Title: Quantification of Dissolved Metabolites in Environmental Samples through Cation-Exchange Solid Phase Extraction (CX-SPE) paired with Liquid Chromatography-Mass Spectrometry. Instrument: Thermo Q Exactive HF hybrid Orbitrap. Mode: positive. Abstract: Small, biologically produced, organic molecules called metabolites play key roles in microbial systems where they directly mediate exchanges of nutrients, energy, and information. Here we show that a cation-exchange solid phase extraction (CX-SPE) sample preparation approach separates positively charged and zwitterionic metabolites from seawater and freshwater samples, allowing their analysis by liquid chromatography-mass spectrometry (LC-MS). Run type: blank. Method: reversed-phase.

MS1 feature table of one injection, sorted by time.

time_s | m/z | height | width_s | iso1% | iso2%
55 | 326.996 | 1.3e5 | 2 | - | -
55 | 165.102 | 1.2e5 | 2 | - | -
55 | 144.066 | 1.2e5 | 2 | - | -
55 | 159.011 | 1.1e5 | 41 | - | -
55 | 185.092 | 1.1e5 | 3 | - | -
55 | 200.128 | 1.0e5 | 3 | - | -
55 | 211.033 | 9.9e4 | 3 | - | -
55 | 239.987 | 8.0e4 | 2 | - | -
55 | 345.007 | 7.4e4 | 2 | - | -
55 | 186.055 | 7.3e4 | 2 | - | -
55 | 220.051 | 6.7e4 | 12 | - | -
55 | 175.050 | 6.4e4 | 4 | - | -
55 | 200.038 | 6.0e4 | 3 | - | -
55 | 198.113 | 5.8e4 | 4 | - | -
55 | 478.050 | 3.7e5 | 1 | - | -
55 | 563.026 | 3.6e5 | 1 | - | -
55 | 214.026 | 3.5e5 | 2 | - | -
55 | 122.060 | 3.4e5 | 37 | - | -
55 | 218.005 | 3.4e5 | 2 | - | -
55 | 277.040 | 3.3e5 | 2 | - | -
55 | 380.026 | 3.0e5 | 2 | - | -
55 | 116.522 | 2.9e5 | 2 | - | -
55 | 173.092 | 2.9e5 | 2 | - | -
55 | 397.025 | 2.8e5 | 1 | - | -
55 | 299.001 | 2.7e5 | 3 | - | -
55 | 405.110 | 2.7e5 | 2 | - | -
55 | 98.012 | 2.5e5 | 2 | - | -
55 | 103.036 | 2.5e5 | 2 | - | -
55 | 243.044 | 2.4e5 | 2 | - | -
55 | 317.012 | 2.4e5 | 2 | - | -
55 | 165.066 | 2.3e5 | 2 | - | -
55 | 99.031 | 2.3e5 | 2 | - | -
55 | 115.038 | 2.3e5 | 2 | - | -
55 | 276.034 | 2.2e5 | 2 | - | -
55 | 242.020 | 2.2e5 | 2 | - | -
55 | 324.084 | 2.1e5 | 2 | - | -
55 | 115.047 | 2.0e5 | 2 | - | -
55 | 362.016 | 2.0e5 | 2 | - | -
55 | 156.066 | 2.0e5 | 2 | - | -
55 | 259.032 | 1.9e5 | 2 | - | -
55 | 161.006 | 1.9e5 | 3 | - | -
55 | 403.027 | 1.8e5 | 1 | - | -
55 | 219.044 | 1.8e5 | 1 | - | -
55 | 219.004 | 1.6e5 | 2 | - | -
55 | 368.023 | 1.6e5 | 2 | - | -
55 | 458.984 | 1.5e5 | 1 | - | -
55 | 184.990 | 1.5e5 | 1 | - | -
55 | 186.113 | 1.3e5 | 4 | - | -
55 | 245.981 | 1.3e5 | 2 | - | -
55 | 223.000 | 1.3e5 | 6 | - | -
55 | 232.036 | 1.2e5 | 1 | - | -
55 | 190.107 | 1.2e5 | 2 | - | -
55 | 107.517 | 1.2e5 | 2 | - | -
55 | 113.028 | 1.1e5 | 2 | - | -
55 | 280.990 | 1.1e5 | 2 | - | -
55 | 425.008 | 1.1e5 | 1 | - | -
55 | 199.108 | 1.0e5 | 3 | - | -
55 | 122.535 | 9.9e4 | 2 | - | -
55 | 168.066 | 9.5e4 | 3 | - | -
55 | 254.046 | 9.4e4 | 1 | - | -
55 | 200.994 | 8.8e4 | 1 | - | -
55 | 387.065 | 8.6e4 | 1 | - | -
55 | 188.092 | 8.4e4 | 2 | - | -
55 | 306.040 | 8.4e4 | 2 | - | -
55 | 209.045 | 7.6e4 | 2 | - | -
55 | 317.060 | 7.6e4 | 1 | - | -
55 | 162.076 | 7.3e4 | 2 | - | -
55 | 191.034 | 7.1e4 | 3 | - | -
55 | 263.003 | 6.8e4 | 2 | - | -
55 | 236.016 | 6.6e4 | 1 | - | -
55 | 119.531 | 3.9e5 | 3 | - | -
55 | 139.034 | 3.2e5 | 2 | - | -
55 | 142.547 | 3.2e5 | 3 | - | -
55 | 112.040 | 2.8e5 | 2 | - | -
55 | 97.077 | 2.5e5 | 3 | - | -
55 | 222.113 | 2.2e5 | 2 | - | -
55 | 119.025 | 2.2e5 | 2 | - | -
55 | 191.009 | 2.2e5 | 2 | - | -
55 | 208.061 | 2.2e5 | 3 | - | -
55 | 213.019 | 2.1e5 | 2 | - | -
55 | 207.012 | 1.7e5 | 3 | - | -
55 | 162.546 | 1.7e5 | 2 | - | -
55 | 201.026 | 1.5e5 | 3 | - | -
55 | 255.052 | 1.4e5 | 2 | - | -
55 | 318.067 | 1.4e5 | 1 | - | -
55 | 241.014 | 1.3e5 | 2 | - | -
55 | 190.003 | 1.2e5 | 2 | - | -
55 | 216.123 | 1.1e5 | 2 | - | -
55 | 99.008 | 1.1e5 | 1 | - | -
55 | 217.998 | 1.0e5 | 2 | - | -
55 | 522.015 | 9.1e4 | 1 | - | -
55 | 159.034 | 7.6e4 | 1 | - | -
55 | 210.113 | 6.7e4 | 2 | - | -
55 | 198.008 | 6.4e4 | 4 | - | -
55 | 235.008 | 5.7e4 | 1 | - | -
55 | 228.574 | 5.5e4 | 2 | - | -
55 | 141.102 | 5.4e4 | 4 | - | -
56 | 248.038 | 1.9e5 | 3 | - | -
56 | 185.034 | 1.2e5 | 3 | - | -
56 | 196.553 | 1.0e5 | 2 | - | -
56 | 204.066 | 9.1e4 | 3 | - | -
56 | 152.057 | 2.4e5 | 2 | - | -
56 | 235.049 | 2.2e5 | 2 | - | -
56 | 154.048 | 1.5e5 | 2 | - | -
56 | 187.058 | 1.1e5 | 1 | - | -
56 | 133.086 | 1.1e5 | 1 | - | -
56 | 374.089 | 8.4e4 | 3 | - | -
56 | 300.000 | 7.3e4 | 3 | - | -
56 | 128.071 | 3.8e5 | 4 | - | -
56 | 172.058 | 2.2e5 | 2 | - | -
56 | 97.040 | 1.4e5 | 4 | - | -
56 | 115.051 | 9.7e4 | 3 | - | -
56 | 150.091 | 9.1e4 | 4 | - | -
56 | 115.539 | 8.1e4 | 1 | - | -
56 | 354.033 | 6.4e4 | 67 | - | -
56 | 169.047 | 6.3e4 | 2 | - | -
57 | 125.071 | 3.3e5 | 2 | - | -
57 | 145.097 | 3.3e5 | 2 | - | -
57 | 111.044 | 2.3e5 | 2 | - | -
57 | 92.523 | 1.0e5 | 15 | - | -
57 | 184.097 | 8.8e4 | 4 | - | -
57 | 190.155 | 8.7e4 | 2 | - | -
57 | 171.035 | 8.5e4 | 23 | - | -
57 | 185.559 | 6.7e4 | 24 | - | -
57 | 183.988 | 6.6e4 | 3 | - | -
57 | 108.081 | 3.1e5 | 7 | - | -
57 | 162.007 | 2.3e5 | 166 | - | -
57 | 110.522 | 1.3e5 | 3 | - | -
57 | 167.080 | 1.2e5 | 4 | - | -
57 | 146.961 | 6.3e4 | 62 | - | -
57 | 233.100 | 6.2e4 | 1 | - | -
57 | 133.975 | 5.8e4 | 19 | - | -
57 | 277.098 | 5.5e4 | 5 | - | -
57 | 108.959 | 5.0e4 | 6 | - | -
57 | 146.030 | 4.9e4 | 7 | - | -
57 | 138.055 | 2.8e5 | 3 | - | -
57 | 141.091 | 1.8e5 | 5 | - | -
57 | 199.094 | 1.6e5 | 2 | - | -
57 | 123.056 | 1.6e5 | 2 | - | -
57 | 160.987 | 1.1e5 | 6 | - | -
57 | 302.048 | 8.1e4 | 2 | - | -
57 | 142.977 | 6.0e4 | 7 | - | -
57 | 228.232 | 5.8e4 | 22 | - | -
57 | 112.967 | 5.7e4 | 40 | - | -
57 | 171.959 | 5.7e4 | 24 | - | -
57 | 159.102 | 5.4e4 | 4 | - | -
57 | 253.577 | 5.3e4 | 5 | - | -
57 | 268.155 | 5.2e4 | 4 | - | -
58 | 165.046 | 2.1e5 | 51 | - | -
58 | 167.963 | 1.6e5 | 63 | - | -
58 | 195.959 | 1.0e5 | 6 | - | -
58 | 177.552 | 9.0e4 | 8 | - | -
58 | 134.036 | 7.5e4 | 5 | - | -
58 | 120.081 | 7.4e4 | 2 | - | -
58 | 117.960 | 7.3e4 | 25 | - | -
58 | 214.918 | 6.1e4 | 4 | - | -
58 | 219.054 | 5.3e4 | 1 | - | -
58 | 151.938 | 5.3e4 | 8 | - | -
58 | 97.008 | 5.0e4 | 8 | - | -
58 | 99.513 | 2.3e5 | 71 | - | -
58 | 100.025 | 1.6e5 | 171 | - | -
58 | 158.118 | 1.4e5 | 3 | - | -
58 | 153.033 | 9.7e4 | 15 | - | -
58 | 208.133 | 7.0e4 | 4 | - | -
58 | 141.984 | 5.9e4 | 22 | - | -
58 | 247.013 | 5.3e4 | 5 | - | -
58 | 316.053 | 1.4e5 | 8 | - | -
58 | 183.989 | 9.1e4 | 3 | - | -
58 | 188.128 | 8.6e4 | 6 | - | -
58 | 153.949 | 7.1e4 | 49 | - | -
58 | 235.170 | 5.3e4 | 47 | - | -
58 | 178.123 | 5.1e4 | 7 | - | -
58 | 131.534 | 5.0e4 | 4 | - | -
59 | 169.097 | 3.0e5 | 3 | - | -
59 | 218.975 | 2.0e5 | 7 | - | -
59 | 129.979 | 1.9e5 | 180 | - | -
59 | 184.003 | 1.8e5 | 6 | - | -
59 | 152.107 | 1.8e5 | 4 | - | -
59 | 110.522 | 1.2e5 | 2 | - | -
59 | 184.986 | 1.2e5 | 133 | - | -
59 | 296.971 | 9.6e4 | 5 | - | -
59 | 298.042 | 8.9e4 | 25 | - | -
59 | 213.925 | 8.8e4 | 4 | - | -
59 | 142.034 | 8.4e4 | 11 | - | -
59 | 263.926 | 6.3e4 | 3 | - | -
59 | 273.022 | 5.7e4 | 7 | - | -
59 | 250.939 | 5.2e4 | 4 | - | -
59 | 160.031 | 5.0e4 | 20 | - | -
59 | 262.050 | 5.0e4 | 7 | - | -
59 | 252.046 | 4.9e4 | 3 | - | -
59 | 145.000 | 1.1e5 | 27 | - | -
59 | 165.055 | 9.2e4 | 3 | - | -
59 | 147.990 | 9.1e4 | 25 | - | -
59 | 230.049 | 7.1e4 | 2 | - | -
59 | 237.018 | 5.3e4 | 2 | - | -
59 | 214.002 | 5.0e4 | 2 | - | -
59 | 233.967 | 4.9e4 | 4 | - | -
59 | 150.014 | 3.5e5 | 161 | - | -
59 | 136.076 | 1.9e5 | 4 | - | -
59 | 149.953 | 1.7e5 | 159 | - | -
59 | 136.051 | 9.5e4 | 2 | - | -
59 | 169.960 | 8.4e4 | 13 | - | -
59 | 159.113 | 7.6e4 | 3 | - | -
59 | 156.966 | 6.3e4 | 95 | - | -
59 | 337.017 | 5.6e4 | 3 | - | -
59 | 350.012 | 5.5e4 | 4 | - | -
59 | 150.055 | 5.2e4 | 3 | - | -
59 | 129.055 | 5.1e4 | 11 | - | -
59 | 391.039 | 5.1e4 | 2 | - | -
60 | 156.138 | 1.7e5 | 2 | - | -
60 | 151.950 | 1.0e5 | 22 | - | -
60 | 123.081 | 9.5e4 | 5 | - | -
60 | 189.060 | 9.0e4 | 9 | - | -
60 | 260.002 | 6.9e4 | 7 | - | -
60 | 236.985 | 6.3e4 | 8 | - | -
60 | 141.102 | 5.7e4 | 5 | - | -
60 | 286.942 | 5.2e4 | 4 | - | -
60 | 139.963 | 4.9e4 | 7 | - | -
60 | 188.564 | 2.6e5 | 15 | - | -
60 | 255.944 | 2.6e5 | 5 | - | -
60 | 171.993 | 2.4e5 | 309 | - | -
60 | 156.066 | 1.3e5 | 3 | - | -
60 | 273.955 | 1.0e5 | 5 | - | -
60 | 225.030 | 5.2e4 | 3 | - | -
60 | 222.113 | 2.1e5 | 2 | - | -
60 | 142.086 | 2.1e5 | 4 | - | -
60 | 143.068 | 1.9e5 | 2 | - | -
60 | 126.990 | 1.9e5 | 26 | - | -
60 | 232.928 | 1.1e5 | 5 | - | -
60 | 237.001 | 9.6e4 | 23 | - | -
60 | 124.041 | 7.7e4 | 7 | - | -
60 | 271.917 | 7.2e4 | 7 | - | -
60 | 149.060 | 6.8e4 | 11 | - | -
60 | 186.981 | 5.7e4 | 24 | - | -
60 | 180.045 | 5.5e4 | 15 | - | -
60 | 340.072 | 5.3e4 | 18 | - | -
60 | 261.144 | 5.2e4 | 6 | - | -
60 | 186.019 | 4.9e4 | 5 | - | -
60 | 129.020 | 4.9e4 | 5 | - | -
60 | 120.056 | 2.0e5 | 2 | - | -
60 | 174.113 | 1.9e5 | 3 | - | -
60 | 230.139 | 1.1e5 | 4 | - | -
60 | 106.066 | 9.1e4 | 3 | - | -
60 | 319.054 | 7.6e4 | 16 | - | -
60 | 104.524 | 6.1e4 | 3 | - | -
60 | 244.050 | 6.1e4 | 2 | - | -
60 | 214.254 | 5.9e4 | 6 | - | -
60 | 168.050 | 5.5e4 | 5 | - | -
60 | 140.070 | 5.5e4 | 10 | - | -
60 | 175.535 | 5.3e4 | 5 | - | -
61 | 156.102 | 1.9e5 | 3 | - | -
61 | 228.033 | 1.7e5 | 2 | - | -
61 | 102.533 | 8.6e4 | 5 | - | -
61 | 203.023 | 7.7e4 | 4 | - | -
61 | 186.149 | 5.8e4 | 14 | - | -
61 | 131.547 | 1.1e5 | 4 | - | -
61 | 198.044 | 5.5e4 | 4 | - | -
61 | 93.045 | 1.5e5 | 2 | - | -
61 | 400.038 | 1.4e5 | 3 | - | -
61 | 120.039 | 1.1e5 | 4 | - | -
61 | 99.014 | 9.5e4 | 5 | - | -
61 | 376.004 | 8.7e4 | 3 | - | -
61 | 396.969 | 8.6e4 | 4 | - | -
61 | 145.097 | 6.9e4 | 2 | - | -
61 | 245.007 | 6.9e4 | 3 | - | -
61 | 221.991 | 5.6e4 | 2 | - | -
61 | 536.084 | 5.2e4 | 2 | - | -
62 | 334.978 | 2.5e5 | 4 | - | -
62 | 110.097 | 1.4e5 | 3 | - | -
62 | 348.050 | 1.3e5 | 3 | - | -
62 | 325.034 | 1.1e5 | 3 | - | -
62 | 355.976 | 1.0e5 | 3 | - | -
62 | 678.989 | 6.4e4 | 3 | - | -
62 | 444.004 | 5.7e4 | 2 | - | -
62 | 306.002 | 5.7e4 | 2 | - | -
62 | 349.962 | 5.2e4 | 3 | - | -
62 | 608.948 | 5.0e4 | 2 | - | -
62 | 146.118 | 4.9e4 | 2 | - | -
62 | 369.007 | 3.5e5 | 4 | 14 | -
62 | 327.980 | 2.1e5 | 3 | - | -
62 | 307.024 | 1.8e5 | 4 | - | -
62 | 281.974 | 1.7e5 | 3 | - | -
62 | 380.000 | 1.6e5 | 3 | - | -
62 | 110.522 | 1.4e5 | 3 | - | -
62 | 313.991 | 1.2e5 | 4 | - | -
62 | 452.959 | 1.0e5 | 4 | - | -
62 | 329.019 | 1.0e5 | 3 | - | -
62 | 524.995 | 9.5e4 | 2 | - | -
62 | 542.022 | 9.5e4 | 2 | - | -
62 | 332.002 | 7.7e4 | 3 | - | -
62 | 383.971 | 7.0e4 | 3 | - | -
62 | 336.974 | 6.9e4 | 4 | - | -
62 | 220.027 | 6.8e4 | 2 | - | -
62 | 439.048 | 6.5e4 | 2 | - | -
62 | 404.027 | 6.4e4 | 3 | - | -
62 | 505.951 | 6.2e4 | 3 | - | -
62 | 456.075 | 5.9e4 | 2 | - | -
62 | 477.979 | 5.7e4 | 2 | - | -
62 | 294.980 | 5.6e4 | 2 | - | -
62 | 172.061 | 5.6e4 | 1 | - | -
62 | 157.097 | 5.5e4 | 2 | - | -
62 | 516.968 | 5.3e4 | 2 | - | -
62 | 314.949 | 4.9e4 | 2 | - | -
62 | 122.547 | 3.4e5 | 15 | - | -
62 | 345.991 | 1.9e5 | 3 | - | -
62 | 144.102 | 1.8e5 | 3 | - | -
62 | 486.172 | 1.4e5 | 2 | - | -
62 | 184.133 | 1.2e5 | 5 | - | -
62 | 495.057 | 1.0e5 | 3 | - | -
62 | 302.488 | 9.0e4 | 2 | - | -
62 | 342.945 | 7.9e4 | 3 | - | -
62 | 224.494 | 6.8e4 | 2 | - | -
62 | 299.086 | 6.7e4 | 3 | - | -
62 | 326.994 | 6.2e4 | 3 | - | -
62 | 140.050 | 6.0e4 | 2 | - | -
62 | 311.493 | 6.0e4 | 2 | - | -
62 | 346.968 | 5.7e4 | 3 | - | -
63 | 172.097 | 2.7e5 | 3 | - | -
63 | 111.021 | 2.6e5 | 107 | - | -
63 | 137.071 | 1.5e5 | 3 | - | -
63 | 246.965 | 1.2e5 | 4 | - | -
63 | 154.050 | 7.6e4 | 4 | - | -
63 | 166.123 | 6.4e4 | 2 | - | -
63 | 113.024 | 1.7e5 | 3 | - | -
63 | 128.037 | 1.2e5 | 3 | - | -
63 | 398.022 | 1.1e5 | 2 | - | -
63 | 116.529 | 1.1e5 | 3 | - | -
63 | 237.055 | 8.0e4 | 4 | - | -
63 | 268.104 | 7.4e4 | 2 | - | -
63 | 102.533 | 5.4e4 | 5 | - | -
63 | 99.045 | 3.8e5 | 3 | - | -
63 | 119.031 | 1.2e5 | 2 | - | -
63 | 173.012 | 1.0e5 | 3 | - | -
63 | 107.523 | 8.1e4 | 3 | - | -
63 | 214.039 | 7.3e4 | 2 | - | -
63 | 168.138 | 6.1e4 | 11 | - | -
64 | 196.028 | 2.5e5 | 3 | - | -
64 | 187.094 | 6.8e4 | 3 | - | -
64 | 129.020 | 5.0e4 | 2 | - | -
64 | 133.086 | 9.4e4 | 3 | - | -
64 | 137.044 | 8.4e4 | 3 | - | -
64 | 210.007 | 6.7e4 | 4 | - | -
64 | 258.080 | 5.2e4 | 2 | - | -
64 | 412.043 | 3.2e5 | 2 | - | -
64 | 212.149 | 2.4e5 | 2 | - | -
64 | 453.070 | 2.0e5 | 2 | - | -
64 | 169.069 | 1.2e5 | 2 | - | -
64 | 112.031 | 9.2e4 | 2 | - | -
64 | 279.075 | 7.2e4 | 2 | - | -
64 | 226.129 | 6.0e4 | 2 | - | -
64 | 177.112 | 5.6e4 | 2 | - | -
65 | 215.028 | 3.8e5 | 3 | - | -
65 | 132.102 | 3.8e5 | 3 | - | -
65 | 114.534 | 3.7e5 | 3 | - | -
65 | 115.076 | 2.5e5 | 4 | - | -
65 | 167.068 | 2.1e5 | 3 | - | -
65 | 137.046 | 2.0e5 | 2 | - | -
65 | 254.160 | 1.8e5 | 3 | - | -
65 | 180.160 | 1.4e5 | 4 | - | -
65 | 127.058 | 1.3e5 | 3 | - | -
65 | 117.091 | 1.3e5 | 3 | - | -
65 | 234.077 | 1.2e5 | 2 | - | -
65 | 154.098 | 1.2e5 | 2 | - | -
65 | 248.003 | 9.5e4 | 2 | - | -
65 | 308.016 | 8.9e4 | 2 | - | -
65 | 289.030 | 8.3e4 | 2 | - | -
65 | 153.057 | 8.1e4 | 2 | - | -
65 | 187.033 | 7.9e4 | 2 | - | -
65 | 95.061 | 7.5e4 | 2 | - | -
65 | 103.026 | 7.1e4 | 2 | - | -
65 | 148.551 | 6.2e4 | 2 | - | -
65 | 168.066 | 6.1e4 | 7 | - | -
65 | 249.011 | 5.6e4 | 2 | - | -
65 | 171.063 | 5.1e4 | 2 | - | -
65 | 114.049 | 3.6e5 | 2 | - | -
65 | 132.073 | 3.6e5 | 2 | - | -
65 | 205.044 | 3.3e5 | 2 | - | -
65 | 231.084 | 3.3e5 | 3 | - | -
65 | 159.054 | 3.2e5 | 2 | - | -
65 | 272.027 | 3.0e5 | 2 | - | -
65 | 147.056 | 3.0e5 | 3 | - | -
65 | 232.583 | 2.9e5 | 2 | 21 | -
65 | 152.128 | 2.7e5 | 4 | - | -
65 | 135.548 | 2.6e5 | 2 | - | -
65 | 136.087 | 2.6e5 | 2 | - | -
65 | 219.054 | 2.5e5 | 3 | - | -
65 | 144.052 | 2.4e5 | 3 | - | -
65 | 246.070 | 2.4e5 | 2 | - | -
65 | 168.060 | 2.2e5 | 2 | - | -
65 | 221.075 | 2.1e5 | 2 | - | -
65 | 112.076 | 1.9e5 | 4 | - | -
65 | 299.091 | 1.8e5 | 2 | - | -
65 | 231.000 | 1.8e5 | 3 | - | -
65 | 340.117 | 1.7e5 | 2 | - | -
65 | 128.055 | 1.7e5 | 4 | - | -
65 | 209.102 | 1.6e5 | 3 | - | -
65 | 223.054 | 1.6e5 | 2 | - | -
65 | 235.596 | 1.5e5 | 2 | - | -
65 | 155.560 | 1.5e5 | 2 | - | -
65 | 138.566 | 1.4e5 | 3 | - | -
